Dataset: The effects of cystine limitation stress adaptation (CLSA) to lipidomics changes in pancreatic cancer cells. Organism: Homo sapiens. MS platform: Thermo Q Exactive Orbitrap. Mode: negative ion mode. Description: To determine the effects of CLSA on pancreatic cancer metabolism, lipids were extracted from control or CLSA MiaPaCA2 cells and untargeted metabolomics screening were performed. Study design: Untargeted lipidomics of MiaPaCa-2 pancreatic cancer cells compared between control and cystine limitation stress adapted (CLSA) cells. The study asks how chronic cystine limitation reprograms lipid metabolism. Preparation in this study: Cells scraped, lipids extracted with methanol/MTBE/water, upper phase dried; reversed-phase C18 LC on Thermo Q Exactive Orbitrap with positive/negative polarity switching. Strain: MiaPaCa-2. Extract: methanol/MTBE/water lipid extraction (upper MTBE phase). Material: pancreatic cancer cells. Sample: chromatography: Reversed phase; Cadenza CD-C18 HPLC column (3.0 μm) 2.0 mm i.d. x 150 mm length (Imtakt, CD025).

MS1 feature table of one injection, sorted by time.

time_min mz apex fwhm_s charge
13.53 323.091 1.6e5 11 -
13.53 445.172 1.6e5 30 -
13.53 264.934 1.6e5 20 -
13.53 299.150 1.6e5 44 -
13.53 269.103 1.6e5 20 -
13.53 226.966 1.5e5 26 -
13.53 217.109 1.5e5 55 -
13.53 464.178 1.5e5 20 -
13.53 406.136 1.5e5 11 -
13.53 595.298 1.5e5 14 -
13.53 420.152 1.4e5 16 -
13.53 498.219 1.4e5 28 -
13.53 410.167 1.3e5 11 -
13.53 424.183 1.3e5 13 -
13.53 554.248 1.2e5 14 -
13.53 393.142 1.2e5 23 -
13.53 514.214 1.1e5 11 -
13.53 331.177 1.1e5 30 -
13.53 299.919 9.7e4 27 -
13.53 563.273 9.2e4 22 -
13.53 424.146 9.0e4 14 -
13.53 405.214 8.8e4 20 -
13.53 199.135 8.7e4 23 -
13.53 415.198 8.7e4 57 -
13.53 371.317 8.4e4 20 -
13.53 155.036 8.2e4 48 -
13.53 579.303 7.4e4 23 -
13.53 293.124 7.3e4 23 -
13.53 299.187 7.2e4 18 -
13.53 257.067 6.7e4 22 -
13.53 429.213 6.6e4 23 -
13.53 535.276 6.4e4 33 -
13.53 293.176 6.4e4 26 -
13.53 381.177 6.2e4 23 -
13.53 621.279 6.0e4 30 -
13.53 399.166 5.9e4 49 -
13.53 311.223 5.3e4 28 -
13.53 287.077 5.0e4 38 -
13.59 285.098 1.8e5 23 -
13.59 301.093 1.7e5 17 -
